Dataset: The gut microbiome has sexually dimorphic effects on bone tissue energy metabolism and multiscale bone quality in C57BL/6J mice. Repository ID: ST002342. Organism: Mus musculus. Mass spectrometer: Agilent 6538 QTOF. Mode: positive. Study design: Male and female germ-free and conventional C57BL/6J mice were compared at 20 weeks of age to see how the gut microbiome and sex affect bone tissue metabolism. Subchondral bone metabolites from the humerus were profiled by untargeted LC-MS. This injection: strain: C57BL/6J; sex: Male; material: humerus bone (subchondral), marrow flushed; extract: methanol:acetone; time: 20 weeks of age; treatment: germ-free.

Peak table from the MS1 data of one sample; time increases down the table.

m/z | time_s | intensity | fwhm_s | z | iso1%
343.294 | 318 | 6.0e3 | 7 | - | -
814.546 | 318 | 4.0e3 | 23 | - | -
130.155 | 318 | 2.3e3 | 14 | - | -
788.534 | 319 | 5.3e3 | 23 | - | -
196.070 | 319 | 4.7e3 | 15 | - | -
299.121 | 319 | 3.1e3 | 7 | - | -
893.463 | 322 | 7.1e3 | 8 | 1 | 46
790.547 | 322 | 5.3e3 | 25 | - | -
182.056 | 322 | 5.3e3 | 16 | - | -
872.533 | 322 | 3.0e3 | 5 | - | -
124.450 | 323 | 2.3e3 | 18 | - | -
122.080 | 325 | 3.0e3 | 12 | - | -
789.540 | 325 | 2.5e3 | 11 | - | -
112.050 | 326 | 3.0e3 | 22 | - | -
359.084 | 327 | 4.6e3 | 12 | - | -
417.045 | 327 | 2.8e3 | 8 | - | -
139.121 | 329 | 5.4e3 | 25 | - | -
297.176 | 329 | 5.3e3 | 5 | - | -
192.995 | 329 | 3.8e3 | 33 | - | -
147.075 | 329 | 2.6e3 | 11 | - | -
180.095 | 330 | 4.2e3 | 18 | - | -
368.036 | 330 | 2.0e3 | 7 | - | -
260.948 | 332 | 2.8e3 | 12 | - | -
139.117 | 333 | 5.3e3 | 8 | - | -
169.055 | 333 | 3.8e3 | 15 | - | -
466.326 | 334 | 6.7e3 | 10 | - | -
140.115 | 334 | 2.2e3 | 7 | - | -
530.319 | 336 | 4.4e3 | 12 | - | -
469.772 | 336 | 4.0e3 | 5 | - | -
937.488 | 336 | 4.0e3 | 7 | - | -
483.790 | 336 | 4.0e3 | 5 | - | -
120.097 | 336 | 3.0e3 | 25 | - | -
118.188 | 336 | 2.6e3 | 12 | - | -
460.270 | 337 | 4.9e3 | 15 | - | -
564.242 | 337 | 3.9e3 | 8 | - | -
462.294 | 337 | 2.6e3 | 7 | - | -
628.206 | 337 | 2.2e3 | 7 | - | -
132.063 | 338 | 4.3e3 | 15 | - | -
122.903 | 340 | 3.9e3 | 34 | - | -
524.265 | 341 | 6.1e3 | 15 | - | -
